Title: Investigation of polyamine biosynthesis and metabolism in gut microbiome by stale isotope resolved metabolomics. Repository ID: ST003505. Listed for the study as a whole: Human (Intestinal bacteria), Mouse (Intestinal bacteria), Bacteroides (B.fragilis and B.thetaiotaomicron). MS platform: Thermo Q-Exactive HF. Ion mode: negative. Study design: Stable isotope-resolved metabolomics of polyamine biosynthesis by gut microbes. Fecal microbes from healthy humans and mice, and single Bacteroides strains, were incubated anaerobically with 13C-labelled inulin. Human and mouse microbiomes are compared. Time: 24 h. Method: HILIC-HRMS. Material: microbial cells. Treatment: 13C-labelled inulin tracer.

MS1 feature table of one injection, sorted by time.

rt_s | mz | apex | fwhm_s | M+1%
965 | 91.020 | 5.9e6 | 2 | -
965 | 61.986 | 4.3e6 | 2 | -
965 | 101.058 | 3.1e6 | 2 | 5
965 | 68.994 | 2.2e6 | 8 | 1
965 | 96.967 | 2.2e6 | 2 | -
965 | 115.074 | 1.9e6 | 7 | -
965 | 65.012 | 1.6e6 | 5 | 4
965 | 93.032 | 9.1e5 | 4 | 8
965 | 87.043 | 9.1e5 | 2 | 7
965 | 59.012 | 8.8e5 | 10 | -
965 | 94.978 | 6.3e5 | 2 | -
967 | 61.995 | 1.0e6 | 1 | -
968 | 61.986 | 2.8e6 | 3 | -
968 | 61.994 | 1.7e6 | 4 | -
968 | 115.074 | 1.5e6 | 6 | -
968 | 61.004 | 9.2e5 | 4 | -
968 | 60.978 | 5.5e5 | 3 | -
970 | 91.020 | 4.9e6 | 1 | -
970 | 87.043 | 7.5e5 | 4 | -
971 | 65.012 | 8.5e5 | 2 | -
972 | 61.986 | 3.8e6 | 14 | -
972 | 68.994 | 1.2e6 | 2 | -
972 | 84.007 | 6.4e5 | 9 | -
973 | 115.074 | 1.5e6 | 2 | -
973 | 65.012 | 9.3e5 | 5 | -
973 | 191.017 | 4.6e5 | 37 | -
977 | 91.020 | 3.8e6 | 4 | -
977 | 115.074 | 1.3e6 | 4 | -
977 | 93.032 | 6.2e5 | 2 | -
977 | 59.012 | 5.0e5 | 4 | -
978 | 61.995 | 1.0e6 | 1 | -
978 | 62.995 | 7.9e5 | 1 | -
978 | 121.027 | 4.5e5 | 2 | -
978 | 65.012 | 9.4e5 | 3 | -
978 | 59.012 | 5.5e5 | 2 | -
980 | 115.074 | 1.5e6 | 7 | -
980 | 238.889 | 9.3e5 | 9 | -
981 | 91.020 | 4.8e6 | 5 | -
981 | 68.994 | 1.7e6 | 9 | -
981 | 93.032 | 7.4e5 | 7 | -
981 | 59.012 | 6.1e5 | 3 | -
981 | 121.027 | 5.9e5 | 11 | 10
982 | 61.994 | 1.2e6 | 4 | -
983 | 88.986 | 5.6e5 | 3 | -
984 | 91.020 | 3.1e6 | 2 | -
984 | 68.994 | 1.3e6 | 2 | -
984 | 61.994 | 1.1e6 | 2 | -
985 | 59.012 | 4.8e5 | 4 | 7
986 | 91.020 | 4.8e6 | 2 | -
986 | 68.994 | 1.8e6 | 2 | -
986 | 115.074 | 1.7e6 | 7 | -
986 | 96.967 | 1.5e6 | 4 | -
986 | 93.032 | 7.1e5 | 11 | 8
986 | 59.012 | 6.3e5 | 3 | 6
986 | 65.012 | 9.8e5 | 2 | 5
987 | 96.967 | 9.8e5 | 3 | -
988 | 91.020 | 3.2e6 | 2 | -
988 | 68.994 | 1.1e6 | 2 | -
990 | 91.020 | 3.3e6 | 2 | -
990 | 59.012 | 4.7e5 | 3 | -
991 | 88.986 | 4.8e5 | 5 | -
991 | 59.012 | 4.5e5 | 2 | -
996 | 115.074 | 1.7e6 | 5 | -
996 | 143.105 | 6.8e5 | 13 | -
996 | 121.027 | 6.6e5 | 9 | -
996 | 91.020 | 4.7e6 | 4 | -
996 | 68.994 | 1.5e6 | 6 | -
998 | 100.983 | 5.3e5 | 6 | -
998 | 88.986 | 8.8e5 | 6 | -
998 | 91.020 | 6.4e6 | 5 | -
998 | 61.986 | 3.4e6 | 8 | -
998 | 101.058 | 2.8e6 | 15 | -
998 | 68.994 | 2.0e6 | 3 | -
998 | 96.967 | 1.7e6 | 7 | -
998 | 65.012 | 1.2e6 | 12 | -
998 | 84.007 | 9.2e5 | 8 | -
998 | 93.032 | 9.2e5 | 5 | -
998 | 87.043 | 8.4e5 | 12 | 7
998 | 59.012 | 6.8e5 | 6 | -
998 | 94.978 | 5.8e5 | 19 | -
1000 | 143.105 | 5.2e5 | 2 | -
1001 | 65.012 | 9.1e5 | 4 | -
1001 | 88.986 | 4.5e5 | 1 | -
1002 | 93.032 | 5.5e5 | 2 | -
1004 | 61.986 | 2.4e6 | 3 | -
1004 | 93.032 | 4.5e5 | 3 | -
1005 | 68.994 | 1.1e6 | 1 | -
1006 | 91.020 | 5.8e6 | 5 | 2
1006 | 68.994 | 1.9e6 | 5 | -
1006 | 96.967 | 1.7e6 | 5 | -
1006 | 115.074 | 1.6e6 | 11 | -
1006 | 87.043 | 8.3e5 | 7 | -
1006 | 88.986 | 8.0e5 | 9 | -
1006 | 59.012 | 6.7e5 | 3 | -
1006 | 121.027 | 6.2e5 | 17 | -
1006 | 61.986 | 3.4e6 | 5 | 3
1007 | 65.012 | 8.3e5 | 3 | -
1007 | 59.012 | 5.2e5 | 3 | -
1008 | 62.995 | 8.2e5 | 3 | -
1008 | 60.978 | 7.8e5 | 4 | -
1010 | 62.995 | 1.0e6 | 2 | -
1010 | 65.012 | 9.1e5 | 1 | -
1012 | 91.020 | 3.2e6 | 2 | -
1012 | 68.994 | 1.2e6 | 2 | -
1013 | 61.995 | 1.1e6 | 1 | -
1013 | 65.012 | 9.0e5 | 3 | -
1013 | 84.007 | 6.0e5 | 2 | -
1013 | 59.012 | 5.2e5 | 3 | 3
1014 | 68.994 | 1.3e6 | 2 | -
1014 | 93.032 | 5.3e5 | 4 | -
1014 | 91.020 | 3.3e6 | 2 | -
1014 | 84.007 | 4.8e5 | 1 | -
1016 | 115.074 | 1.7e6 | 7 | -
1017 | 91.020 | 4.8e6 | 8 | -
1017 | 61.994 | 1.7e6 | 1 | -
1017 | 68.994 | 1.6e6 | 3 | -
1017 | 96.967 | 1.2e6 | 1 | -
1017 | 65.012 | 9.6e5 | 1 | -
1017 | 88.986 | 6.9e5 | 13 | -
1017 | 93.032 | 6.5e5 | 1 | -
1017 | 87.043 | 6.4e5 | 2 | -
1017 | 143.105 | 6.0e5 | 14 | -
1017 | 84.007 | 5.8e5 | 1 | -
1018 | 59.012 | 5.4e5 | 7 | -
1018 | 68.994 | 1.1e6 | 1 | -
1020 | 65.012 | 9.6e5 | 3 | -
1021 | 101.058 | 2.1e6 | 9 | -
1021 | 68.994 | 1.5e6 | 3 | -
1021 | 115.074 | 1.4e6 | 7 | -
1021 | 87.043 | 6.6e5 | 6 | -
1021 | 84.007 | 6.5e5 | 8 | 3
1024 | 68.994 | 1.1e6 | 2 | -
1024 | 61.995 | 1.1e6 | 1 | -
1026 | 59.012 | 4.9e5 | 4 | -
1026 | 93.032 | 5.8e5 | 3 | -
1027 | 91.020 | 4.8e6 | 6 | -
1027 | 101.058 | 2.6e6 | 5 | -
1027 | 115.074 | 1.5e6 | 6 | -
1027 | 65.012 | 1.2e6 | 6 | -
1027 | 84.007 | 7.7e5 | 3 | -
1027 | 87.043 | 7.5e5 | 5 | -
1027 | 93.032 | 6.9e5 | 3 | -
1030 | 61.986 | 3.5e6 | 18 | -
1030 | 68.994 | 1.9e6 | 8 | -
1030 | 115.074 | 1.6e6 | 2 | -
1030 | 96.967 | 1.5e6 | 4 | -
1030 | 59.012 | 6.9e5 | 6 | -
1030 | 121.027 | 6.4e5 | 13 | -
1030 | 143.105 | 5.0e5 | 4 | -
1033 | 91.020 | 4.0e6 | 3 | -
1033 | 101.058 | 1.8e6 | 4 | -
1033 | 96.967 | 1.0e6 | 5 | -
1034 | 143.105 | 6.3e5 | 5 | 11
1034 | 59.012 | 6.0e5 | 6 | -
1034 | 65.012 | 9.9e5 | 6 | -
1038 | 91.020 | 4.6e6 | 4 | -
1038 | 115.074 | 1.9e6 | 4 | -
1038 | 68.994 | 1.7e6 | 2 | -
1038 | 65.012 | 8.9e5 | 2 | -
1039 | 101.058 | 1.4e6 | 1 | -
1040 | 101.058 | 2.7e6 | 1 | -
1040 | 91.020 | 6.5e6 | 2 | 2
1040 | 61.994 | 2.4e6 | 2 | -
1040 | 96.967 | 1.6e6 | 1 | -
1040 | 84.007 | 9.6e5 | 4 | 3
1040 | 87.043 | 8.9e5 | 22 | -
1040 | 59.012 | 7.2e5 | 4 | 4
1041 | 143.105 | 6.6e5 | 7 | -
1041 | 61.986 | 3.5e6 | 11 | 3
1041 | 101.058 | 2.5e6 | 5 | -
1041 | 115.074 | 2.0e6 | 7 | -
1041 | 96.967 | 1.4e6 | 4 | -
1041 | 65.012 | 1.1e6 | 8 | -
1041 | 121.027 | 7.6e5 | 10 | 8
1042 | 101.058 | 1.3e6 | 1 | -
1043 | 68.994 | 1.6e6 | 3 | -
1043 | 59.012 | 6.5e5 | 1 | -
1045 | 59.012 | 5.5e5 | 3 | -
1046 | 101.058 | 1.9e6 | 5 | -
1046 | 61.994 | 1.4e6 | 1 | -
1046 | 84.007 | 6.2e5 | 6 | -
1047 | 143.105 | 5.3e5 | 7 | -
1048 | 59.012 | 5.4e5 | 6 | -
1049 | 115.074 | 1.3e6 | 3 | -
1049 | 93.032 | 6.6e5 | 2 | -
1049 | 91.020 | 4.3e6 | 5 | -
1050 | 93.032 | 4.5e5 | 2 | -
1052 | 115.074 | 1.5e6 | 2 | -
1052 | 298.044 | 5.3e5 | 5 | -
1052 | 93.032 | 4.5e5 | 2 | -
1054 | 68.994 | 1.2e6 | 2 | -
1055 | 61.986 | 2.6e6 | 5 | -
1055 | 68.994 | 1.3e6 | 1 | -
1055 | 65.012 | 8.3e5 | 1 | -
1056 | 91.020 | 4.8e6 | 8 | -
1056 | 101.058 | 2.1e6 | 10 | -
1056 | 115.074 | 1.4e6 | 7 | -
1056 | 96.967 | 1.1e6 | 5 | -
1056 | 65.012 | 9.0e5 | 2 | -
1056 | 93.032 | 6.4e5 | 2 | -
1057 | 59.012 | 5.4e5 | 6 | -
1057 | 93.032 | 6.3e5 | 2 | -
1060 | 65.012 | 9.0e5 | 6 | -
1060 | 84.007 | 7.1e5 | 4 | 3
1060 | 88.986 | 4.9e5 | 3 | -
1061 | 68.994 | 1.7e6 | 1 | -
1061 | 61.995 | 1.1e6 | 1 | -
1061 | 121.027 | 5.9e5 | 3 | -
1061 | 91.020 | 5.7e6 | 2 | -
1061 | 101.058 | 2.2e6 | 3 | -
1061 | 115.074 | 1.6e6 | 8 | -
1061 | 96.967 | 1.3e6 | 3 | -
1061 | 93.032 | 7.7e5 | 3 | -
1061 | 87.043 | 6.6e5 | 3 | -
1061 | 59.012 | 5.3e5 | 3 | -
1061 | 94.978 | 4.7e5 | 11 | -
1063 | 68.994 | 1.6e6 | 3 | -
1063 | 96.967 | 9.7e5 | 4 | -
1063 | 166.997 | 5.1e5 | 7 | -
1064 | 61.995 | 9.7e5 | 1 | -
1065 | 61.995 | 1.2e6 | 1 | -
1066 | 91.020 | 5.2e6 | 4 | 2
1066 | 68.994 | 1.6e6 | 2 | -
1066 | 96.967 | 1.0e6 | 4 | -
1066 | 65.012 | 8.5e5 | 2 | -
1066 | 87.043 | 7.0e5 | 10 | -
1066 | 84.007 | 6.7e5 | 6 | -
1066 | 94.978 | 4.5e5 | 7 | -
1067 | 68.994 | 1.1e6 | 2 | -
1067 | 61.995 | 1.1e6 | 1 | -
1069 | 65.012 | 8.2e5 | 3 | -
1070 | 68.994 | 1.2e6 | 3 | -
1072 | 115.074 | 1.5e6 | 5 | -
1072 | 65.012 | 9.3e5 | 4 | -
1072 | 93.032 | 6.1e5 | 5 | -
1072 | 143.105 | 5.7e5 | 1 | -
1072 | 62.995 | 8.3e5 | 3 | -
1072 | 59.012 | 5.4e5 | 7 | -
1073 | 91.020 | 5.3e6 | 11 | 2
1073 | 101.058 | 2.2e6 | 4 | -
1073 | 61.994 | 1.8e6 | 3 | -
1073 | 88.986 | 5.6e5 | 21 | -
1073 | 143.105 | 4.8e5 | 3 | -
1073 | 94.978 | 4.7e5 | 3 | -
1074 | 61.995 | 1.0e6 | 1 | -
1076 | 101.058 | 2.0e6 | 1 | -
1076 | 68.994 | 1.7e6 | 6 | -
1076 | 96.967 | 1.0e6 | 9 | -
1076 | 61.995 | 1.1e6 | 2 | -
1078 | 143.105 | 4.6e5 | 3 | -
1078 | 101.058 | 1.6e6 | 2 | -
1078 | 65.012 | 8.7e5 | 2 | -
1080 | 101.058 | 1.4e6 | 2 | -
1082 | 91.020 | 3.5e6 | 2 | -
1082 | 61.986 | 3.4e6 | 33 | -
1082 | 84.007 | 7.3e5 | 11 | 3
1083 | 101.058 | 1.8e6 | 6 | -
1083 | 65.012 | 8.6e5 | 6 | -
1083 | 68.994 | 1.4e6 | 4 | -
1083 | 143.105 | 5.1e5 | 10 | -
1084 | 121.027 | 5.0e5 | 1 | -
1084 | 59.012 | 4.9e5 | 2 | 8
1086 | 68.994 | 1.2e6 | 2 | -
1086 | 61.995 | 1.0e6 | 1 | -
1087 | 61.995 | 1.0e6 | 1 | -
1088 | 62.995 | 9.1e5 | 4 | -
1088 | 91.020 | 2.9e6 | 4 | -
1089 | 96.967 | 1.2e6 | 9 | -
1089 | 84.007 | 7.8e5 | 4 | 4
1090 | 101.058 | 2.6e6 | 4 | -
1090 | 115.074 | 1.0e6 | 3 | -
1090 | 91.020 | 6.4e6 | 5 | 3
1090 | 61.986 | 3.2e6 | 1 | 3
1090 | 68.994 | 2.0e6 | 4 | 1
1090 | 65.012 | 1.0e6 | 7 | -
1090 | 87.043 | 8.0e5 | 27 | 5
1090 | 121.027 | 6.5e5 | 14 | -
1090 | 59.012 | 6.3e5 | 11 | -
1090 | 94.978 | 5.3e5 | 8 | -
1090 | 115.074 | 1.7e6 | 6 | -
1091 | 101.058 | 2.1e6 | 2 | -
1093 | 101.058 | 1.6e6 | 5 | -
1094 | 115.074 | 1.2e6 | 3 | -
1094 | 143.105 | 4.8e5 | 6 | -
1095 | 68.994 | 1.3e6 | 3 | -
1095 | 65.012 | 8.3e5 | 6 | -
1098 | 65.012 | 7.3e5 | 2 | -
1098 | 59.012 | 4.6e5 | 2 | -
1100 | 84.007 | 5.5e5 | 10 | -
1100 | 93.032 | 4.7e5 | 3 | -
1101 | 68.994 | 1.5e6 | 4 | -
1101 | 59.012 | 5.3e5 | 4 | -
1102 | 65.012 | 8.8e5 | 3 | -
1102 | 143.105 | 5.3e5 | 5 | -
1102 | 91.020 | 6.9e6 | 9 | -
1102 | 61.986 | 3.7e6 | 13 | -
1102 | 61.994 | 2.5e6 | 3 | -
1102 | 96.967 | 1.2e6 | 6 | -
1102 | 84.007 | 8.7e5 | 3 | 2
1105 | 91.020 | 2.8e6 | 2 | 4
1105 | 91.020 | 6.6e6 | 5 | 2
1105 | 61.986 | 3.6e6 | 4 | -
1105 | 101.058 | 3.0e6 | 4 | -
1105 | 115.074 | 1.9e6 | 11 | -
1105 | 96.967 | 1.3e6 | 5 | -
1105 | 65.012 | 1.0e6 | 3 | -
1105 | 87.043 | 8.5e5 | 6 | -
1105 | 88.986 | 7.4e5 | 6 | -
1105 | 121.027 | 7.1e5 | 11 | -
1105 | 59.012 | 6.7e5 | 5 | -
1105 | 143.105 | 5.7e5 | 3 | -
1106 | 65.012 | 7.2e5 | 1 | -
1108 | 65.012 | 1.1e6 | 6 | -
1108 | 96.967 | 7.2e5 | 2 | -
1108 | 59.012 | 6.3e5 | 5 | -
1108 | 115.074 | 8.8e5 | 2 | -
1109 | 61.995 | 1.1e6 | 2 | -
1109 | 143.105 | 5.0e5 | 3 | -
1110 | 91.020 | 2.8e6 | 2 | -
1111 | 96.967 | 5.8e5 | 2 | -
1111 | 101.058 | 1.7e6 | 5 | -
1111 | 87.043 | 5.8e5 | 8 | -
1112 | 91.020 | 3.7e6 | 5 | -
1113 | 115.074 | 1.5e6 | 4 | -
1113 | 59.012 | 5.8e5 | 5 | -
1117 | 91.020 | 6.9e6 | 1 | 2
1117 | 61.986 | 3.9e6 | 2 | 2
1117 | 101.058 | 2.8e6 | 2 | 5
1117 | 68.994 | 2.1e6 | 2 | -
1117 | 115.074 | 2.0e6 | 6 | 8
1117 | 96.967 | 1.2e6 | 2 | -
1117 | 93.032 | 9.8e5 | 2 | 4
1117 | 84.007 | 9.7e5 | 2 | -
1117 | 209.997 | 8.7e5 | 8 | -
1117 | 87.043 | 8.6e5 | 2 | -
1117 | 88.986 | 6.6e5 | 2 | -
1117 | 94.978 | 6.2e5 | 2 | -
1117 | 100.983 | 5.6e5 | 2 | -
1117 | 112.983 | 4.8e5 | 2 | -
1117 | 59.012 | 8.2e5 | 1 | 4
1117 | 121.027 | 7.2e5 | 9 | -
1117 | 165.038 | 1.7e6 | 154 | -
1117 | 143.105 | 6.3e5 | 10 | -
1117 | 223.026 | 5.2e5 | 3 | -
1120 | 91.020 | 3.3e6 | 5 | -
1121 | 101.058 | 2.3e6 | 6 | -
1121 | 68.994 | 1.8e6 | 2 | -
1121 | 65.012 | 8.4e5 | 4 | -
1121 | 59.012 | 7.4e5 | 7 | -
1121 | 143.105 | 5.5e5 | 4 | -
1123 | 115.074 | 1.6e6 | 3 | -
1123 | 68.994 | 1.5e6 | 5 | -
1123 | 59.012 | 6.7e5 | 3 | -
1125 | 91.020 | 4.3e6 | 2 | -
1125 | 61.986 | 2.8e6 | 9 | -
1125 | 87.043 | 6.1e5 | 7 | -
1125 | 115.074 | 1.4e6 | 3 | -
1125 | 62.995 | 1.4e6 | 6 | -
1125 | 65.012 | 8.9e5 | 5 | -
1125 | 93.032 | 6.6e5 | 4 | -
1125 | 59.012 | 5.9e5 | 2 | -
1127 | 115.074 | 9.7e5 | 2 | -
1129 | 61.994 | 1.9e6 | 5 | -
1130 | 115.074 | 1.6e6 | 8 | -
1130 | 68.994 | 1.4e6 | 2 | -
1130 | 62.995 | 9.8e5 | 1 | -
1130 | 121.027 | 6.7e5 | 7 | 8
1130 | 143.105 | 6.2e5 | 7 | -
1130 | 59.012 | 5.3e5 | 5 | -
1131 | 62.995 | 8.3e5 | 1 | -
1132 | 68.994 | 1.7e6 | 2 | -
1132 | 91.020 | 5.8e6 | 6 | -
1132 | 101.058 | 2.3e6 | 2 | -
1132 | 62.995 | 1.6e6 | 3 | 1
1132 | 87.043 | 7.9e5 | 3 | -
1132 | 93.032 | 7.9e5 | 1 | 6
1132 | 84.007 | 7.5e5 | 15 | -
1132 | 121.027 | 6.0e5 | 11 | -
1132 | 94.978 | 5.6e5 | 13 | -
1133 | 91.020 | 2.9e6 | 2 | -
1135 | 101.058 | 2.3e6 | 10 | -
1135 | 68.994 | 1.7e6 | 4 | -
1135 | 93.032 | 7.4e5 | 6 | -
1135 | 87.043 | 7.4e5 | 2 | -
1136 | 59.012 | 6.1e5 | 4 | -
1137 | 87.043 | 5.5e5 | 1 | -
1137 | 91.020 | 4.0e6 | 2 | -
1137 | 61.994 | 1.6e6 | 3 | -
1137 | 68.994 | 1.4e6 | 1 | -
1137 | 115.074 | 1.4e6 | 3 | -
1138 | 61.994 | 1.3e6 | 1 | -
1138 | 87.043 | 4.9e5 | 2 | -
1139 | 91.020 | 3.2e6 | 5 | -
1139 | 61.994 | 1.3e6 | 2 | -
1141 | 93.032 | 4.5e5 | 1 | -
1142 | 115.074 | 1.3e6 | 6 | -
1143 | 101.058 | 1.9e6 | 2 | -
1143 | 61.994 | 1.9e6 | 4 | -
1143 | 68.994 | 1.4e6 | 2 | -
1143 | 96.967 | 7.4e5 | 11 | -
